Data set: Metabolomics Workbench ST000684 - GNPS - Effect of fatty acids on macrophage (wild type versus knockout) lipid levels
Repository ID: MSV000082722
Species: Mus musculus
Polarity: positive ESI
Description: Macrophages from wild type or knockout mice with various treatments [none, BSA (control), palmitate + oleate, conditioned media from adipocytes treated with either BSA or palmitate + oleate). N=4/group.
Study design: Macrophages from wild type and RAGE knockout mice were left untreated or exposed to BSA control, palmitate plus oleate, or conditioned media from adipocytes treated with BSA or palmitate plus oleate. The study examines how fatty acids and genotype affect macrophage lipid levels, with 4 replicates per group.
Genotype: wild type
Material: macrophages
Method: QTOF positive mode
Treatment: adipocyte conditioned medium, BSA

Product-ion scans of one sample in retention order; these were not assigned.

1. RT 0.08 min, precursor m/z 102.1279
{"data": [[58.0665, 2], [60.0462, 100], [60.0825, 17], [102.1258, 66]]}

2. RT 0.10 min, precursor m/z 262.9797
{"data": [[82.9965, 25], [101.0076, 28], [101.9471, 12], [104.9908, 31], [142.0914, 8], [143.0178, 42], [143.0541, 45], [161.9965, 7], [162.0262, 6], [179.0535, 7], [180.9800, 10], [203.0720, 18], [203.0913, 5], [203.1101, 32], [221.1060, 6], [245.0991, 12], [246.0969, 6], [262.9793, 100]]}

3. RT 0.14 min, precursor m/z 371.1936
{"data": [[59.0624, 82], [88.1107, 3], [101.0555, 3], [111.0416, 4], [111.0490, 2], [128.9532, 3], [129.0544, 6], [223.0967, 2], [241.1749, 2], [268.9732, 9], [353.2820, 2], [354.3000, 4], [371.1970, 100]]}

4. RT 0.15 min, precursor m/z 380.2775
{"data": [[60.0841, 3], [102.1276, 100], [149.0221, 3], [195.1228, 7], [251.0469, 18], [256.9763, 3], [279.0918, 3], [279.1620, 2], [363.3112, 7], [380.2795, 33]]}

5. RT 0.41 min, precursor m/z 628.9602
{"data": [[136.9386, 15], [186.9922, 6], [202.9667, 14], [218.9415, 19], [268.9990, 11], [284.9730, 35], [300.9456, 39], [317.1141, 13], [351.0040, 8], [351.1003, 99], [351.1535, 9], [382.9529, 9], [448.9738, 15], [464.9564, 42], [530.9756, 12], [530.9973, 9], [546.9540, 38], [628.9623, 100]]}

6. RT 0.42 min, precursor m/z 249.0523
{"data": [[132.1406, 4], [136.0770, 3], [140.0787, 3], [150.9740, 3], [166.1342, 3], [166.9515, 14], [166.9955, 2], [168.0726, 3], [172.1391, 2], [173.0847, 2], [182.1266, 2], [193.1224, 2], [200.0997, 3], [214.1512, 3], [217.1049, 2], [231.1347, 2], [232.1741, 2], [249.0531, 100]]}

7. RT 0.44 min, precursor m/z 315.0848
{"data": [[59.0631, 3], [88.1139, 2], [149.0236, 1], [150.9784, 3], [202.2140, 2], [215.0853, 1], [227.0746, 1], [233.0653, 2], [233.0805, 5], [239.1647, 1], [255.1575, 2], [262.1930, 1], [279.2300, 2], [280.2080, 1], [298.1262, 1], [298.1690, 1], [298.2071, 2], [315.0847, 100]]}

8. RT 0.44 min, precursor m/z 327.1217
{"data": [[59.0628, 2], [98.9857, 4], [174.9886, 2], [180.0595, 2], [215.0223, 2], [233.0385, 2], [251.0008, 3], [253.0845, 2], [267.1989, 2], [271.2000, 2], [291.1987, 2], [291.2408, 3], [292.1948, 2], [295.1503, 2], [310.1597, 2], [310.1771, 1], [310.2282, 3], [327.1226, 100]]}

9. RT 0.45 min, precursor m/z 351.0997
{"data": [[123.1172, 2], [155.0729, 1], [247.0821, 1], [253.0998, 3], [253.1378, 2], [268.9933, 2], [269.0819, 2], [269.1082, 2], [269.1299, 2], [291.1181, 4], [291.1567, 2], [291.1992, 2], [292.2026, 2], [316.1918, 1], [333.2091, 2], [334.1701, 1], [334.2136, 25], [351.0997, 100]]}

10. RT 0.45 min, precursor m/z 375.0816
{"data": [[59.0618, 10], [88.1137, 6], [136.9341, 4], [250.8904, 6], [255.0975, 4], [268.9205, 8], [277.0823, 13], [293.0640, 4], [293.1120, 9], [293.1268, 3], [293.1876, 7], [340.1671, 4], [340.2192, 7], [357.1978, 7], [358.1550, 10], [358.2149, 6], [358.2365, 4], [375.0813, 100]]}

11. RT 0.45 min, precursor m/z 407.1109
{"data": [[59.0631, 4], [88.1135, 4], [105.0692, 6], [106.0737, 9], [121.0665, 5], [122.0669, 5], [288.1653, 13], [305.1714, 7], [325.1368, 6], [325.1612, 3], [347.0869, 9], [347.1189, 5], [372.2271, 52], [389.1838, 3], [390.1900, 46], [390.2378, 10], [390.2573, 4], [407.1072, 100]]}

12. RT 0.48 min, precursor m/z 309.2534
{"data": [[81.0717, 2], [84.0821, 1], [121.0980, 1], [123.1179, 11], [125.0987, 1], [170.1158, 3], [191.1426, 1], [208.1695, 2], [218.1294, 1], [235.1405, 1], [236.1642, 29], [277.2254, 1], [292.2016, 9], [309.2534, 100]]}

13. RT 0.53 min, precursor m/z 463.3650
{"data": [[88.1128, 61], [376.2595, 13], [463.3623, 100]]}

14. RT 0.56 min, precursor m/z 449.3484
{"data": [[74.0983, 14], [376.2617, 12], [415.3175, 1], [432.1762, 1], [432.2095, 1], [449.3488, 100]]}

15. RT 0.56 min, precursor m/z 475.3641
{"data": [[59.0636, 4], [72.0467, 1], [88.1136, 10], [89.0732, 3], [89.1157, 3], [100.1126, 5], [105.0699, 1], [119.0839, 2], [293.1885, 1], [302.1855, 2], [375.0686, 2], [376.2599, 55], [387.1771, 6], [414.2281, 2], [415.1550, 1], [415.2149, 7], [416.2189, 4], [475.3607, 100]]}

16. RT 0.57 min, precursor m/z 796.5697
{"data": [[376.2613, 29], [398.2437, 3], [409.1614, 78], [410.1645, 78], [421.3167, 100], [796.5751, 16]]}

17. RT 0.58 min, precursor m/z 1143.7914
{"data": [[376.2597, 66], [393.2859, 100], [751.5096, 35], [768.5378, 95], [1143.7950, 31]]}

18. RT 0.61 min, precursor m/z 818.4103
{"data": [[119.0856, 8], [135.0788, 2], [281.1378, 5], [387.1808, 24], [404.2079, 14], [415.2115, 100], [432.2357, 60], [818.4147, 36]]}

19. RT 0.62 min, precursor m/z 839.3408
{"data": [[88.1125, 3], [425.1356, 12], [453.1690, 39], [463.3647, 79], [464.3683, 100], [839.3420, 9]]}

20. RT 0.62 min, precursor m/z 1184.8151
{"data": [[434.3122, 100], [809.5645, 43], [1184.8197, 28]]}

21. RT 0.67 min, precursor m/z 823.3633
{"data": [[409.1620, 27], [437.1939, 100], [448.3301, 4], [823.3699, 41]]}

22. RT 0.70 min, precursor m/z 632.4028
{"data": [[200.1009, 11], [230.2444, 6], [257.1700, 2], [268.2249, 5], [276.1354, 6], [277.1196, 4], [294.1433, 3], [339.2625, 8], [348.1574, 6], [353.0754, 3], [354.0810, 2], [356.2956, 8], [467.3215, 24], [572.0719, 2], [572.2073, 2], [614.3979, 9], [615.3814, 3], [632.3988, 100]]}

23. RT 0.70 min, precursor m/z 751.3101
{"data": [[337.1031, 2], [376.2589, 100], [437.1929, 29], [751.3088, 6]]}

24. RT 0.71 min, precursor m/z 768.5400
{"data": [[376.2582, 100], [393.2856, 79], [751.5096, 16], [768.5367, 28]]}

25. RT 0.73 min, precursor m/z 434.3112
{"data": [[59.0629, 10], [119.0856, 4], [120.0895, 2], [121.0919, 1], [135.0804, 2], [136.0850, 1], [282.1407, 1], [283.1443, 1], [374.2437, 1], [376.2632, 2], [416.2135, 1], [417.2189, 16], [434.3132, 100]]}

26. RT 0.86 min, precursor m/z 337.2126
{"data": [[59.0624, 90], [119.0827, 2], [279.0946, 4], [319.2761, 2], [337.2165, 100]]}

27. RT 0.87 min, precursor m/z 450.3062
{"data": [[59.0631, 6], [88.1108, 2], [117.0676, 1], [119.0846, 11], [230.2555, 1], [300.2960, 1], [344.3106, 3], [367.1980, 1], [374.2418, 1], [377.2607, 2], [392.2299, 2], [404.3340, 2], [415.2520, 1], [415.3228, 2], [432.8983, 2], [433.1761, 29], [433.2486, 1], [450.3051, 100]]}

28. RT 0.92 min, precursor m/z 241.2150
{"data": [[54.9879, 8], [81.0709, 4], [98.9759, 100], [99.0129, 4], [109.0662, 5], [109.0986, 3], [127.0852, 3], [140.0014, 54], [158.9949, 14], [159.0323, 18], [163.1480, 3], [180.9775, 28], [181.0274, 9], [199.1358, 6], [200.0262, 7], [200.0563, 4], [223.1588, 11], [241.2170, 20]]}

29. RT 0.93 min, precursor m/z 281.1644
{"data": [[57.0748, 2], [121.0298, 3], [122.0294, 3], [123.0323, 3], [149.0229, 62], [150.0266, 78], [151.0276, 100], [158.9921, 3], [161.1307, 2], [179.0798, 3], [198.1112, 2], [205.0842, 2], [206.0867, 5], [207.0907, 16], [221.1168, 2], [245.2289, 3], [263.2043, 4], [263.2371, 7]]}

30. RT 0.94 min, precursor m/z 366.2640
{"data": [[88.1130, 100], [199.1662, 2], [279.0915, 4], [331.2659, 2], [349.2763, 3], [366.2645, 28]]}

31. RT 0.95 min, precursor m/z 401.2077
{"data": [[59.0633, 65], [88.1128, 24], [89.1178, 11], [102.1299, 1], [195.1105, 1], [240.1458, 2], [280.1768, 1], [296.9553, 2], [335.1289, 2], [340.9513, 2], [341.0922, 3], [341.1142, 1], [366.3145, 5], [366.3477, 2], [383.3256, 4], [384.2629, 2], [384.3306, 2], [401.2094, 100]]}

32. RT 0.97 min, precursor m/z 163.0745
{"data": [[51.0246, 5], [51.0285, 4], [77.0396, 50], [91.0536, 3], [102.9685, 2], [105.0330, 100], [131.0686, 2], [147.0895, 2], [163.0738, 96]]}

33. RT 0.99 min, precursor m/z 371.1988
{"data": [[59.0626, 96], [59.0845, 2], [101.0632, 2], [147.0645, 2], [242.2473, 19], [267.1544, 3], [268.2608, 71], [274.2658, 3], [275.2740, 25], [293.1779, 4], [312.2243, 3], [353.3065, 2], [353.3158, 4], [354.2612, 6], [354.3181, 5], [371.1979, 100]]}

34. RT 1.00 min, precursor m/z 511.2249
{"data": [[83.0503, 1], [119.0851, 6], [187.0199, 1], [215.0473, 3], [274.2741, 12], [282.8831, 1], [315.1136, 1], [325.2126, 1], [333.1358, 3], [393.1466, 24], [433.1583, 1], [433.1915, 8], [451.1434, 1], [451.2409, 1], [453.3300, 1], [494.2443, 1], [511.2253, 100]]}

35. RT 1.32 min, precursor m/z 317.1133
{"data": [[59.0649, 5], [88.1134, 4], [137.1343, 3], [246.2314, 4], [250.1883, 3], [255.2529, 4], [256.2625, 5], [256.9647, 36], [258.2347, 3], [258.2482, 3], [260.2147, 3], [282.2046, 8], [282.2494, 7], [282.2639, 5], [299.1913, 7], [299.2461, 6], [300.2565, 11], [317.1153, 100]]}

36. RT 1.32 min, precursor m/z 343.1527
{"data": [[59.0637, 11], [105.0368, 6], [163.0737, 38], [181.1049, 7], [251.0042, 5], [256.2655, 9], [279.1967, 5], [283.2287, 8], [284.1722, 6], [293.2400, 9], [301.1433, 16], [302.1432, 100], [308.2614, 16], [325.2178, 5], [325.2751, 26], [326.2622, 5], [326.2827, 30], [326.3038, 21]]}

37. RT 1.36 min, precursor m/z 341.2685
{"data": [[59.0617, 4], [84.0872, 5], [165.0719, 5], [207.1285, 5], [225.1343, 8], [265.0576, 5], [281.2062, 16], [281.2487, 12], [282.2486, 100], [291.2363, 6], [296.9524, 4], [301.1363, 23], [301.1595, 4], [305.2400, 10], [309.2031, 4], [323.2557, 21], [323.2916, 6], [341.2679, 54]]}

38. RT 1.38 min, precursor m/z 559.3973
{"data": [[59.0630, 10], [71.0587, 2], [281.1570, 2], [291.1703, 1], [292.1634, 4], [301.1409, 4], [341.1753, 1], [351.2385, 1], [374.2325, 1], [395.1407, 2], [412.3104, 3], [418.3020, 2], [499.1627, 7], [499.2874, 2], [501.3362, 4], [524.4257, 1], [542.3600, 2], [559.3951, 100]]}

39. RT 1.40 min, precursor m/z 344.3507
{"data": [[98.9854, 3], [152.0645, 3], [153.0713, 3], [174.9901, 3], [215.0289, 4], [249.2224, 3], [250.9977, 3], [277.2162, 6], [295.2245, 11], [303.1410, 2], [309.2381, 3], [309.2776, 13], [327.0067, 9], [327.0779, 67], [327.2001, 5], [327.2514, 10], [327.2897, 7], [344.3513, 100]]}

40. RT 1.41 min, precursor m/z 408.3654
{"data": [[88.1148, 6], [89.0614, 10], [133.0876, 10], [149.0248, 51], [172.1192, 6], [195.1211, 55], [250.1763, 7], [251.0518, 14], [279.1554, 10], [299.0835, 11], [335.2672, 22], [349.1693, 14], [391.1028, 6], [391.2653, 14], [391.2871, 38], [391.3349, 29], [391.3558, 26], [408.3681, 100]]}

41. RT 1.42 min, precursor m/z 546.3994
{"data": [[89.0591, 1], [121.0645, 1], [133.0844, 3], [135.0836, 1], [147.0820, 1], [165.0928, 2], [177.1113, 1], [184.0726, 12], [247.2019, 2], [291.2335, 4], [335.2631, 2], [403.2306, 5], [411.1097, 1], [529.1862, 1], [529.2041, 1], [529.2728, 2], [529.3725, 23], [546.3955, 100]]}

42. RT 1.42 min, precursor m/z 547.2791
{"data": [[59.0624, 11], [119.0865, 2], [121.0682, 2], [133.0888, 3], [134.0883, 3], [165.0889, 3], [184.0741, 14], [247.2067, 3], [269.2102, 4], [292.2326, 7], [403.2377, 6], [404.2409, 3], [412.1326, 3], [489.2339, 2], [529.3557, 3], [530.3751, 46], [545.6718, 2], [547.2781, 100]]}

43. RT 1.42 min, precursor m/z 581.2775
{"data": [[59.0662, 3], [184.0700, 3], [301.1361, 3], [301.1533, 5], [302.1454, 16], [303.1471, 16], [303.1774, 4], [303.3089, 1], [347.1902, 1], [501.3593, 3], [501.3802, 4], [520.1985, 1], [521.3275, 1], [521.3646, 1], [581.2758, 100]]}

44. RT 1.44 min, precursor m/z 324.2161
{"data": [[84.0835, 3], [113.0632, 3], [149.0231, 38], [205.0867, 17], [223.1141, 10], [261.2230, 2], [279.0982, 7], [279.1587, 49], [282.1436, 3], [282.1879, 6], [289.1663, 10], [289.2009, 5], [289.2467, 4], [306.2954, 2], [307.1457, 8], [307.1977, 4], [307.2261, 3], [324.2197, 100]]}

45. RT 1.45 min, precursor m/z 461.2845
{"data": [[59.0634, 36], [151.0983, 3], [183.0600, 3], [255.1227, 4], [341.1775, 8], [347.3230, 7], [362.2719, 2], [378.2449, 2], [401.2192, 6], [401.2583, 4], [425.3209, 6], [426.3450, 4], [443.2981, 3], [444.2248, 2], [444.2861, 2], [444.3281, 4], [444.3464, 4], [461.2864, 100]]}

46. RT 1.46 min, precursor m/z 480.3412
{"data": [[104.1083, 4], [119.0845, 2], [339.2842, 2], [345.1197, 2], [372.9765, 2], [385.1591, 2], [398.2490, 2], [411.2870, 3], [439.1797, 2], [439.3269, 5], [445.2493, 2], [445.3820, 2], [462.2756, 1], [462.2959, 3], [463.1989, 10], [463.2210, 3], [463.3819, 3], [480.3438, 100]]}

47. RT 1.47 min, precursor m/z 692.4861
{"data": [[133.0845, 2], [184.0709, 2], [253.1971, 2], [283.2433, 2], [301.1435, 3], [397.3073, 23], [413.2513, 2], [413.2668, 2], [414.2724, 4], [414.3370, 39], [563.2083, 3], [577.5186, 53], [632.1523, 2], [632.2580, 2], [632.2822, 3], [675.3329, 6], [675.4747, 8], [692.4868, 100]]}

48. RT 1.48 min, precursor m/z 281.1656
{"data": [[57.0726, 2], [93.0342, 2], [121.0262, 4], [122.0299, 4], [123.0312, 5], [149.0226, 60], [150.0260, 94], [151.0277, 100], [205.0858, 4], [206.0873, 7], [207.0923, 19], [239.1511, 2], [281.1637, 26]]}

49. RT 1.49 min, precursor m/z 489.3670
{"data": [[59.0626, 71], [105.0688, 100], [119.0543, 15], [195.1299, 19], [196.1149, 15], [227.0731, 16], [239.1004, 31], [249.1147, 21], [341.1212, 20], [383.1575, 16], [392.3380, 64], [392.3673, 11], [409.3774, 30], [429.1340, 11], [429.1489, 32], [429.2542, 17], [454.3608, 40], [472.2839, 23]]}

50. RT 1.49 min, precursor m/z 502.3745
{"data": [[89.0598, 2], [121.0644, 2], [133.0861, 2], [165.0893, 2], [177.1120, 2], [209.1152, 2], [247.2038, 3], [271.1549, 1], [291.2271, 4], [291.2405, 2], [359.2069, 11], [361.2782, 7], [443.2708, 6], [443.2954, 2], [467.3493, 1], [484.2755, 2], [485.3446, 38], [502.3673, 100]]}

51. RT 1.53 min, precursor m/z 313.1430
{"data": [[59.0616, 3], [65.0401, 3], [91.0552, 82], [149.0223, 100], [205.0843, 29], [207.2093, 2], [239.0734, 3], [313.1441, 49]]}

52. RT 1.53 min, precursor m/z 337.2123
{"data": [[59.0630, 100], [254.1501, 2], [279.0933, 3], [319.2849, 2], [320.2886, 3], [337.2145, 74]]}

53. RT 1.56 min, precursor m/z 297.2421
{"data": [[121.0278, 3], [122.0280, 3], [149.0223, 100], [150.0254, 93], [205.0884, 9], [206.0892, 23], [279.2340, 5], [280.1595, 36], [297.2393, 18]]}

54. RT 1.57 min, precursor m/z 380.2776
{"data": [[60.0841, 4], [89.0642, 2], [97.0618, 3], [102.1282, 100], [149.0202, 6], [195.1183, 13], [251.0480, 29], [251.0869, 6], [279.0975, 5], [279.1746, 3], [339.1512, 2], [362.2889, 6], [363.1723, 2], [363.1958, 2], [363.2170, 3], [363.2708, 3], [363.3130, 8], [380.2808, 41]]}

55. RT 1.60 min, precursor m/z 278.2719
{"data": [[98.9762, 2], [107.0701, 3], [121.0283, 5], [149.0232, 100], [158.0123, 4], [205.0856, 15], [261.2421, 14]]}

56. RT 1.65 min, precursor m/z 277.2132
{"data": [[98.9740, 14], [107.0835, 1], [109.0952, 2], [157.0194, 12], [158.0093, 3], [159.0026, 1], [179.1030, 5], [199.0381, 2], [207.1285, 3], [217.0459, 7], [221.1139, 1], [221.1265, 1], [234.1891, 3], [235.1632, 8], [235.1806, 10], [236.0525, 2], [259.1833, 2], [277.2112, 100]]}

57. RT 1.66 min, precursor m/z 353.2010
{"data": [[293.1785, 100], [294.1891, 2], [353.1965, 11]]}

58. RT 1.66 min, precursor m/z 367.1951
{"data": [[88.1131, 14], [89.1163, 5], [105.0048, 1], [149.0200, 2], [179.0334, 1], [192.0447, 1], [219.0650, 1], [283.1850, 1], [301.1450, 2], [308.1550, 3], [309.0959, 1], [309.2050, 1], [322.3120, 2], [331.2590, 1], [335.2466, 1], [349.3232, 2], [350.1932, 1], [367.1919, 100]]}

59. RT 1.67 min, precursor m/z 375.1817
{"data": [[59.0622, 4], [97.0721, 2], [135.1149, 1], [139.0760, 1], [168.0441, 1], [256.9669, 2], [292.1400, 1], [292.2468, 1], [293.1765, 64], [293.2265, 1], [298.2630, 1], [298.2838, 2], [315.1634, 4], [317.1829, 3], [334.2063, 11], [340.3006, 3], [358.2737, 4], [375.1800, 100]]}

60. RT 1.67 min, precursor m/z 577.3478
{"data": [[299.1937, 80], [301.1394, 53], [492.2376, 3], [516.1589, 7], [516.1814, 3], [575.4831, 2], [577.3489, 100]]}

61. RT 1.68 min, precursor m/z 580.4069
{"data": [[184.0724, 18], [285.2376, 3], [301.1397, 39], [302.1416, 43], [302.3017, 4], [504.3405, 4], [522.3531, 100]]}

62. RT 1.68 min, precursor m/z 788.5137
{"data": [[104.1124, 1], [184.0710, 4], [193.1210, 3], [341.3076, 2], [342.3358, 2], [431.1834, 2], [476.3060, 3], [478.2517, 3], [478.2810, 2], [534.2673, 8], [603.5320, 46], [691.4765, 3], [729.4225, 2], [735.3831, 3], [788.5081, 100]]}

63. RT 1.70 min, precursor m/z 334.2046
{"data": [[95.0832, 3], [217.1927, 2], [235.2094, 3], [267.2321, 4], [290.2870, 7], [293.1798, 100], [299.1534, 2], [299.1779, 4], [299.2244, 3], [299.2484, 4], [299.2769, 3], [317.1611, 3], [317.1918, 3], [317.2551, 3], [317.2654, 2]]}

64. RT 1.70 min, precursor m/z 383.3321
{"data": [[81.0709, 1], [107.0829, 1], [133.1078, 1], [157.0991, 1], [175.1155, 1], [247.2346, 1], [281.1260, 1], [291.2223, 1], [301.1387, 27], [301.2013, 2], [323.2131, 1], [325.1914, 1], [325.2710, 2], [327.0754, 3], [338.3093, 1], [365.3137, 4], [366.2060, 2], [383.3284, 100]]}

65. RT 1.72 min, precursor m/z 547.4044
{"data": [[184.0690, 1], [269.2015, 2], [293.1791, 56], [329.2509, 2], [420.7373, 2], [450.3697, 3], [466.3677, 2], [467.3909, 1], [467.4183, 1], [487.3090, 4], [488.2785, 7], [530.1962, 5], [547.4010, 100]]}

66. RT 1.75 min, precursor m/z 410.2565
{"data": [[59.0618, 7], [102.9849, 17], [120.9961, 13], [132.1377, 13], [135.0092, 40], [193.0143, 12], [207.0293, 29], [225.0419, 19], [289.1907, 7], [293.1687, 4], [309.1698, 5], [309.2013, 7], [350.2160, 16], [361.2029, 9], [393.2353, 100], [393.3011, 6], [393.3459, 4], [410.2607, 88]]}

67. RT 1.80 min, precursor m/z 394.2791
{"data": [[81.0713, 3], [89.0606, 3], [95.0849, 2], [109.1006, 3], [121.1026, 3], [122.0266, 7], [123.1169, 2], [135.1174, 2], [149.1323, 5], [163.1458, 2], [195.1229, 10], [267.2074, 3], [273.2583, 6], [285.2209, 2], [293.1802, 13], [377.2619, 61], [377.3238, 19], [394.2763, 100]]}

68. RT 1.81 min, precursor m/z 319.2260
{"data": [[93.0711, 5], [95.0892, 6], [107.0842, 5], [109.1013, 5], [121.1025, 8], [143.0847, 7], [145.0989, 4], [147.1163, 5], [149.1299, 20], [175.1454, 4], [191.1101, 9], [205.1939, 7], [217.1230, 7], [233.1499, 6], [270.2180, 15], [301.2188, 100], [302.2160, 23], [319.2289, 84]]}

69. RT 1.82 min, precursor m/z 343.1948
{"data": [[59.0627, 1], [119.0166, 1], [163.0735, 3], [165.0192, 1], [166.0320, 1], [175.0800, 1], [215.1048, 1], [283.2597, 6], [284.2672, 28], [301.1435, 2], [302.1457, 13], [307.2240, 1], [308.2682, 1], [325.2650, 1], [325.2999, 1], [326.2673, 2], [327.0786, 2], [343.1947, 100]]}

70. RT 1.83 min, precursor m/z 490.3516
{"data": [[59.0633, 9], [88.1182, 5], [135.1150, 6], [149.1334, 7], [191.1028, 6], [201.1229, 5], [301.2168, 58], [343.1960, 8], [346.2759, 8], [381.3108, 5], [396.4134, 10], [423.3196, 5], [441.3264, 6], [455.3398, 17], [473.2689, 5], [473.3119, 7], [473.3457, 5], [490.3451, 100]]}

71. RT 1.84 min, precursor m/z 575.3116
{"data": [[59.0635, 5], [149.0227, 39], [150.0247, 12], [205.0863, 21], [206.0879, 12], [279.1603, 52], [280.1632, 40], [293.1770, 2], [297.1887, 4], [297.2328, 3], [301.1328, 2], [349.2053, 2], [412.3049, 2], [515.3622, 2], [517.3058, 2], [540.4114, 2], [558.3812, 2], [575.3127, 100]]}

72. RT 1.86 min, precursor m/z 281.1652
{"data": [[121.0274, 4], [122.0317, 3], [123.0332, 4], [149.0219, 59], [150.0258, 83], [151.0280, 100], [197.0985, 3], [205.0817, 4], [206.0872, 9], [207.0901, 20], [239.1537, 3], [281.1673, 46]]}

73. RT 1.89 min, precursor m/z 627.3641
{"data": [[59.0605, 2], [149.0197, 2], [272.2546, 4], [273.2638, 3], [301.1408, 12], [325.2200, 6], [347.2971, 2], [349.2109, 100], [349.2637, 2], [501.2133, 3], [510.3430, 5], [567.2706, 3], [583.2104, 5], [627.3729, 35]]}

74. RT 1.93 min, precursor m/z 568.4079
{"data": [[104.1073, 2], [184.0723, 10], [492.3426, 7], [510.3544, 100], [568.4068, 14]]}
